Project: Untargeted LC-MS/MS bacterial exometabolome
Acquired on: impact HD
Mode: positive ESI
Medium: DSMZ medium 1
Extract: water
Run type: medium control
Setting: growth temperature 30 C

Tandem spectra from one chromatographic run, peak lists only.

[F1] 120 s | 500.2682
>50%: 129.0636 240.1122
15-50%: 261.1243 335.1949 353.2069 500.2665
<15%: 84.0329 86.0490 120.0446 130.0119 130.0688 139.0504 148.0273 155.0466 155.0871 173.0616 189.0590 195.0846 197.0991 217.0563 222.1028 226.0938 241.1144 270.1625 325.2068 351.1544 354.2089 456.2853

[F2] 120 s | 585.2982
>50%: 585.2969
15-50%: 189.0590 541.3070
<15%: 86.0126 102.0114 129.0636 134.0078 152.0471 155.0463 171.0430 180.0463 183.0937 190.0617 195.0954 197.1015 213.0589 223.0929 244.1102 266.1667 284.1148 300.0999 308.1913 324.1860 352.1853 353.2020 369.2171 542.3111 558.0167

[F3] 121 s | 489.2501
>50%: 182.0161 215.1147 229.1307
15-50%: 86.0495 102.0117 129.0279 148.0260 171.0460 197.1027 201.0966 229.0942 243.1135 247.1073 302.1544
<15%: 70.0135 83.9974 86.0128 129.0643 130.0114 147.0414 155.0479 183.1193 187.0792 216.1175 230.1354 261.1235 263.0497 318.1170

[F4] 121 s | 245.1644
>50%: 86.0493
15-50%: 84.0320 156.9924 185.9643 200.9908
<15%: 69.0169 70.0136 83.9976 91.0100 98.9339 116.9465 118.9805 120.0387 130.0142 136.0020 139.0497 140.9905 154.0191 154.0392 166.9933 167.9521 168.9453 172.0805 182.0144

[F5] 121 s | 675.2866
>50%: 332.1314
15-50%: 185.0620 235.0690 245.0572 333.1354
<15%: 70.0144 102.0112 129.0647 147.0399 157.0646 186.0670 189.0575 203.0792 215.1124 217.0567 227.0451 227.0806 246.0532 314.1189 316.1349 318.1125 334.1385 344.1327 431.2010 500.2672 672.3365 673.3295 675.2825

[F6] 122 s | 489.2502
>50%: 215.1140 229.1316
15-50%: 86.0490 102.0114 148.0260 171.0459 182.0160 197.1010 201.0958 243.1128 247.1078
<15%: 70.0126 72.0297 83.9970 86.0124 129.0287 129.0655 130.0121 143.0477 147.0432 183.0837 203.0763 216.1174 225.0999 229.0954 230.1343 261.1257 302.1571

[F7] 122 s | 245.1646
>50%: 86.0496
15-50%: 84.0334 129.0649 185.9644 200.9906
<15%: 69.0199 83.0129 83.9969 87.0530 91.0081 98.0170 110.0272 116.9449 120.0409 132.0627 142.0312 150.9352 156.9992 158.9388 158.9732 167.9494 180.9994 182.9787 205.0108

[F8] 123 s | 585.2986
>50%: 585.2987
15-50%: 189.0586 541.3041
<15%: 86.0494 120.0409 129.0654 136.0380 141.0667 152.0464 153.0680 155.0486 171.0441 180.0446 183.0974 187.0798 190.0611 223.0941 256.1179 266.1660 267.0883 284.1142 302.1557 308.1922 325.2216 336.1907 352.1849 542.3094 543.3110

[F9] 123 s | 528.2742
>50%: 528.2749
15-50%: 86.0494 175.0882
<15%: 70.0135 102.0114 129.0269 129.0648 136.0385 148.0243 155.0471 155.0842 156.0803 158.0575 169.1029 171.0787 173.0612 187.0792 189.0578 197.1009 213.0624 240.1170 241.0600 244.1070 251.0825 268.1195 271.1586 279.0769 288.1858

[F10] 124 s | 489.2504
>50%: 215.1144 229.1322
15-50%: 86.0492 102.0117 129.0289 148.0256 182.0153 197.1007 201.0965 243.1122 247.1074
<15%: 70.0144 72.0298 83.9964 129.0642 130.0119 147.0416 171.0469 183.0841 183.1192 199.0429 216.1162 225.1018 229.0968 230.1338 248.1110 261.1248 302.1555

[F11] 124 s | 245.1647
>50%: 86.0495
15-50%: 84.0327 185.9661 200.9906
<15%: 69.0187 70.0127 83.9952 87.0552 110.0333 118.9784 129.0634 130.0119 132.0640 139.9656 143.9460 156.9960 157.9797 160.9933 187.0464 197.1019 200.9532 214.9974

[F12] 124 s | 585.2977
>50%: 585.2982
15-50%: 189.0592 541.3079
<15%: 86.0137 86.0490 129.0637 136.0387 141.0655 147.0415 152.0475 155.0470 175.0880 180.0462 181.0681 183.0929 190.0612 223.0931 266.1667 267.0871 284.1165 308.1928 309.1934 311.1932 325.2225 336.1855 352.1868 542.3056 543.3148

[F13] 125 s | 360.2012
>50%: 86.0494
15-50%: 83.9969 163.0453 197.1014
<15%: 70.0130 84.0328 87.0521 102.0137 104.9923 110.0293 115.9926 116.0307 120.0397 126.0178 129.0645 130.0480 132.0644 134.0072 141.0270 141.0660 155.0838 189.0610 198.1015 199.1537 225.0804 229.1003 247.1058 317.0972

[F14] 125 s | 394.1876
>50%: 120.0411
15-50%: 219.1246
<15%: 72.0297 83.9970 84.0339 86.0493 102.0116 110.0311 121.0455 129.0648 130.0126 130.0493 136.0410 140.0337 148.0266 148.9872 149.0283 159.0599 166.0539 171.0462 203.0789 220.1267 231.0874 235.1216 247.1095 249.1055 295.1115 296.1185

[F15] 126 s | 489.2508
>50%: 215.1143
15-50%: 86.0495 148.0259 182.0162 197.1011 201.0968 229.1316 243.1116 247.1075
<15%: 70.0138 72.0298 83.9964 102.0112 129.0275 129.0638 130.0122 147.0419 155.0476 170.0866 171.0461 183.1199 185.1367 216.1169 225.0993 229.0956 230.1338 261.1244 302.1562

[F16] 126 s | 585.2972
>50%: 585.2985
15-50%: 189.0589 541.3065
<15%: 86.0498 102.0116 129.0638 141.0655 147.0408 152.0480 155.0472 175.0894 180.0481 181.0676 183.0947 190.0621 197.1003 223.0942 244.1100 266.1684 267.0910 284.1185 308.1908 325.2238 336.1875 352.1833 397.2101 542.3073 543.3112

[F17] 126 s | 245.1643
>50%: 86.0491
15-50%: 84.0333
<15%: 87.0527 118.9835 120.0404 129.0649 130.0125 132.0642 148.0802 170.0279 180.9994 182.9792 185.9639 187.9617 200.9886

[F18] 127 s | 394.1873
>50%: 120.0412
15-50%: 219.1253
<15%: 70.0155 72.0303 83.9974 84.0337 86.0497 102.0133 110.0298 116.0332 121.0439 128.0705 129.0642 130.0123 136.0393 140.0358 148.0257 148.9875 166.0583 185.0640 203.0777 220.1289 247.1080 249.0996 295.1105

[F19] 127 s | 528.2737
>50%: 528.2762
15-50%: 86.0494 175.0884
<15%: 84.0328 110.0317 112.0457 120.0412 127.0498 129.0656 136.0394 148.0245 155.0471 158.0592 167.0510 169.1024 183.1201 187.0797 189.0575 195.0489 197.1017 213.0624 241.0560 244.1069 251.0840 268.1209 271.1598 286.1232 288.1882

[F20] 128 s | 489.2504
>50%: 215.1145
15-50%: 86.0494 148.0259 182.0158 197.1017 201.0962 229.1308 243.1125 247.1080
<15%: 70.0134 72.0299 83.9966 102.0113 129.0280 130.0117 170.0867 171.0448 183.0837 185.1369 213.1340 216.1177 225.1006 229.0956 230.1348 244.1150 248.1120 261.1265 302.1527

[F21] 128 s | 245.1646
>50%: 86.0489
15-50%: 84.0330 129.0631 185.9643 200.9907
<15%: 83.9963 91.0073 98.9294 110.0275 116.9458 120.0413 129.0326 132.0602 134.9631 140.9747 152.9700 154.0376 159.9721 167.9523 169.0632

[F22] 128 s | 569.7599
>50%: 244.1077 414.1879 458.1950
15-50%: 70.0139 86.0493 120.0414 127.0490 129.0647 155.0481 169.0659 171.0479 187.0779 189.0595 197.1018 227.0809 245.0677 245.0853 245.1069 268.1085 270.1249 302.0816 363.1531 363.6567 419.6837 430.1951 511.2469 512.2471 525.3065

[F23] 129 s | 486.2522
>50%: 215.1142
15-50%: 86.0492 148.0264 197.1013 229.1323 243.1124 247.1085
<15%: 70.0136 72.0295 102.0120 127.0482 129.0278 129.0648 130.0114 147.0424 155.0481 170.0860 171.0444 182.0154 183.0841 185.1366 201.0967 216.1187 225.0991 229.0938 244.1104 261.1244 302.1544

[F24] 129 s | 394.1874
>50%: 120.0412
15-50%: 219.1251
<15%: 72.0297 83.9957 84.0332 86.0497 102.0118 103.0109 110.0284 121.0447 128.0677 129.0643 130.0135 136.0381 148.0256 148.9890 155.0490 220.1279 230.1166 247.1107 249.1014

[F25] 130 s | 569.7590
>50%: 244.1085 458.1924
15-50%: 70.0134 86.0505 120.0401 129.0641 155.0492 169.0675 171.0442 312.1549 363.1542 363.6567 387.2166 414.1905 448.1959 511.2461 525.3088 526.2836 567.2479
<15%: 141.0682 148.0255 189.0593 227.0801 270.1237 419.6813 430.1945 438.1874 568.2214

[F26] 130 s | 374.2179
>50%: 86.0493
15-50%: 83.9967 130.0127 148.0263 197.1025 199.1544
<15%: 70.0130 72.0279 84.0328 87.0514 102.0112 110.0269 129.0307 129.0644 130.0474 143.0819 147.0785 149.0266 157.0624 158.0547 197.0705 198.1043 199.0782 201.0969 217.0535 222.0988 227.1522 261.1267

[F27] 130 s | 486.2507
>50%: 215.1142
15-50%: 86.0489 148.0258 197.1015 229.1319 243.1113 247.1075
<15%: 70.0140 72.0305 83.9971 86.0132 102.0116 127.0481 129.0280 129.0652 130.0126 147.0426 155.0493 170.0867 171.0445 185.1353 201.0974 216.1181 225.0996 226.0943 229.0959 244.1102 302.1552

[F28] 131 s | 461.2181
>50%: 86.0492 201.0963
15-50%: 70.0144 72.0298 84.0331 102.0112 110.0306 120.0397 129.0645 143.0820 155.0475 183.0835 185.0644 187.0796 187.1148 197.1021 202.1027 213.0611 215.1130 217.0943 229.0971 229.1314 231.0762 245.0906 247.1062
<15%: 173.0607 215.0774 243.1150

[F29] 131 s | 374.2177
>50%: 86.0493
15-50%: 83.9967 130.0129 148.0252 197.1010 199.1540
<15%: 70.0132 72.0295 84.0326 87.0531 102.0129 110.0276 114.0510 129.0246 129.0640 130.0479 130.0681 136.0392 143.0838 147.0785 149.0248 188.0423 189.0611 198.1064 200.1580 227.1514 261.1241 262.1277

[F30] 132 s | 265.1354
>50%: 120.0412
15-50%: 72.0293 91.0082 130.0277 157.0442 158.0274 175.0567 203.0552
<15%: 83.9965 84.0341 103.0123 104.0110 110.0286 121.0450 129.0681 131.0289 132.0069 132.0437 136.0247 144.0457 146.0271 146.0631 147.0569 159.0583 162.9907 166.0543 176.0566 181.0011

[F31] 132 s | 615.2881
>50%: 247.0901
15-50%: 129.0642 240.1131 258.1241 369.1642
<15%: 70.0150 84.0328 86.0497 102.0116 147.0783 150.0241 155.0488 171.0460 189.0592 197.1010 217.0568 222.1004 225.0977 244.1104 245.0590 248.0919 276.1384 286.1224 318.1132 340.1349 351.1537 391.1721 466.2267

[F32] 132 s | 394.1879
>50%: 120.0414
15-50%: 129.0656 148.0274 219.1254
<15%: 72.0302 83.9981 84.0320 86.0138 86.0494 87.9943 102.0118 110.0278 121.0445 127.0477 128.0692 130.0121 136.0386 138.0214 140.0370 146.0612 148.9880 155.0500 159.0455 171.0444 191.0528 213.0621 247.1069 251.0818

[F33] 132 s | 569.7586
>50%: 129.0638 155.0486 244.1090 458.1926
15-50%: 70.0133 86.0490 120.0409 127.0483 136.0397 141.0653 147.0412 169.0656 171.0468 187.0428 189.0583 197.1002 227.0787 245.1083 268.1100 270.1261 363.1523 387.2130 414.1945 459.2030 511.2491 525.3145 567.2349 568.2174

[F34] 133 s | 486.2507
>50%: 215.1145
15-50%: 70.0139 86.0491 102.0123 147.0421 148.0261 155.0484 197.1014 201.0972 226.0949 229.1310 243.1133 245.0916 247.1074
<15%: 72.0294 83.9959 127.0477 129.0279 129.0647 130.0131 141.0670 171.0465 183.0845 185.1357 216.1167 244.1110 302.1548 316.1324

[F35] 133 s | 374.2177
>50%: 86.0493
15-50%: 148.0257 199.1544
<15%: 69.0189 72.0294 83.9971 84.0327 87.0537 102.0116 110.0290 120.0411 129.0275 129.0650 130.0119 130.0491 130.0679 136.0397 141.0674 147.0808 149.0253 173.0990 185.0263 197.1018 200.1574 201.0961 227.1510 261.1256 262.1281

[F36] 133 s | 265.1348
>50%: 120.0412
15-50%: 72.0300 91.0080 130.0278 157.0429 158.0272 175.0564 203.0540
<15%: 84.0323 92.0121 103.0118 110.0274 121.0445 129.0621 131.0099 131.0312 132.0076 146.0256 147.0572 157.9801 159.0604 162.9855 166.0545 167.0582 175.0854 176.0563 180.9966 245.0736

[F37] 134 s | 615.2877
>50%: 247.0898
15-50%: 129.0641 240.1121 369.1653 615.2896
<15%: 70.0136 84.0334 86.0493 147.0763 150.0247 155.0476 156.0445 171.0467 181.0678 189.0583 195.0847 197.1020 209.0661 222.0981 244.1075 248.0929 249.0858 258.1246 286.1219 318.1154 351.1531 370.1672 466.2238

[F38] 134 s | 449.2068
>50%: 249.1016 405.2153 449.2080
15-50%: 70.0138 86.0488 96.0352 112.0460 120.0406 129.0642 141.0657 152.0475 153.0689 166.0556 173.0983 183.0916 187.0788 199.0806 201.0972 203.0903 258.1357 302.1304 346.1636 388.1866 406.2166
<15%: 140.0436 146.0632 159.0447 197.1001

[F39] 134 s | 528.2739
>50%: 528.2747
15-50%: 182.0887 244.1088 268.1199 311.1445
<15%: 84.0331 86.0490 120.0401 127.0479 129.0651 136.0391 148.0261 155.0483 169.0653 175.0888 189.0580 197.1015 201.0962 209.0655 225.1003 226.0951 240.1216 243.1130 251.0926 261.1246 286.1264 301.1359 485.2598

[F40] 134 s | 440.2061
>50%: 70.0139 120.0417 169.1026 266.0947 337.1749
15-50%: 83.9966 110.0293 127.0486 129.0638 136.0385 155.0495 169.0309 197.1010 231.0747 238.0947 267.1043
<15%: 72.0291 84.0333 86.0498 130.0486 138.0203 152.0383 170.1051 173.0626 183.0484 183.1192 272.1427 338.1762

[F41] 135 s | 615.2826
>50%: 247.0895
15-50%: 129.0640 240.1133 369.1649 615.2851
<15%: 70.0134 84.0330 86.0489 147.0782 150.0237 155.0483 171.0448 181.0677 189.0586 197.1008 199.0804 209.0661 222.0986 248.0927 249.0890 258.1251 286.1234 323.1571 351.1555 352.1566 370.1676 376.1436 466.2200

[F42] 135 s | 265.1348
>50%: 91.0083 120.0407 130.0278 157.0436 158.0272 175.0567
15-50%: 72.0297 132.0056 203.0562
<15%: 84.0327 86.0527 92.0125 94.0206 102.0104 103.0103 110.0302 121.0445 131.0124 131.0311 146.0238 147.0565 148.0614 159.0582 162.9894 166.0548 176.0619 181.0006 245.0718

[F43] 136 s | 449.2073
>50%: 141.0667 249.1022 258.1357 405.2157 449.2079
15-50%: 86.0495 96.0361 120.0411 129.0644 136.0394 152.0468 153.0689 166.0573 173.0972 175.0901 183.0934 187.0785 197.1022 199.0802 201.0984 203.0913 215.1139 241.1101 259.1379 302.1284 346.1647 388.1852 406.2197

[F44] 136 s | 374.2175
>50%: 86.0495
15-50%: 83.9963 102.0116 129.0644 130.0126 136.0382 148.0256 197.1015 199.1529
<15%: 70.0138 84.0331 87.0542 110.0272 112.0446 115.0462 120.0422 127.0482 129.0266 130.0482 143.0837 147.0775 149.0269 155.0480 166.0605 171.0473 198.1035 201.0987 261.1240

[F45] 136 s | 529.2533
>50%: 182.0884 244.1071
15-50%: 70.0135 84.0335 86.0491 102.0126 127.0487 129.0640 130.0476 147.0785 148.0258 155.0478 164.0764 169.0676 181.0689 187.0430 189.0595 197.1001 198.0484 201.0961 225.0993 226.0943 268.1207 301.1343 311.1449 339.1443 372.1665 485.2569

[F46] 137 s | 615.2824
>50%: 247.0901
15-50%: 129.0642 240.1122 369.1652 615.2872
<15%: 70.0135 86.0491 102.0121 148.0258 150.0240 155.0471 171.0464 181.0665 189.0588 197.1016 209.0676 248.0912 249.0887 258.0895 276.1359 286.1212 318.1134 351.1529 358.1335 370.1689 430.1860 466.2245 575.2888

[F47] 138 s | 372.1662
>50%: 86.0491 197.1015
15-50%: 83.9969 102.0112 129.0636 130.0124 148.0262 199.1550
<15%: 70.0134 84.0336 110.0286 113.0297 120.0420 127.0477 129.0261 130.0502 132.0671 136.0385 138.0188 141.0300 141.0694 143.0804 147.0763 152.0739 155.0485 198.1029 229.1280 261.1245

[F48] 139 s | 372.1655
>50%: 83.9968 86.0489 148.0253 197.1014
15-50%: 84.0336 102.0122 110.0299 129.0649 130.0124 155.0484
<15%: 70.0142 113.0303 116.0296 120.0399 127.0486 129.0282 130.0486 136.0387 138.0177 141.0307 147.0405 147.0779 149.0265 198.1050 199.1536 215.1165 225.0996 261.1269

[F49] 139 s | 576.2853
>50%: 217.0575
15-50%: 185.1367 189.0590 261.1249 316.1361
<15%: 86.0491 120.0410 129.0648 147.0422 148.0259 154.0163 171.0460 187.0415 190.0616 201.0962 213.1337 218.0600 229.0970 244.1086 262.1277 286.0860 288.1390 317.1385 360.2012 429.2261 474.2138 573.2915 574.2864

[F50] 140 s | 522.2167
>50%: 318.1149
15-50%: 86.0127 120.0410 129.0643 143.0462 171.0462 177.0723 205.0568 319.1194
<15%: 83.9967 86.0494 102.0117 110.0284 130.0130 136.0386 148.0259 172.0495 187.0434 189.0587 197.1003 240.1139 244.1105 245.0923 249.1017 300.1018 320.1209 387.1931 520.2376

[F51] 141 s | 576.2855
>50%: 217.0573
15-50%: 189.0591 261.1259 316.1355
<15%: 72.0309 86.0494 120.0412 129.0644 148.0256 154.0168 171.0457 185.1369 190.0624 201.0971 213.1344 215.1146 218.0604 243.1113 244.1070 262.1279 286.0867 288.1397 298.1239 317.1381 318.1134 330.1510 360.2031 429.2273
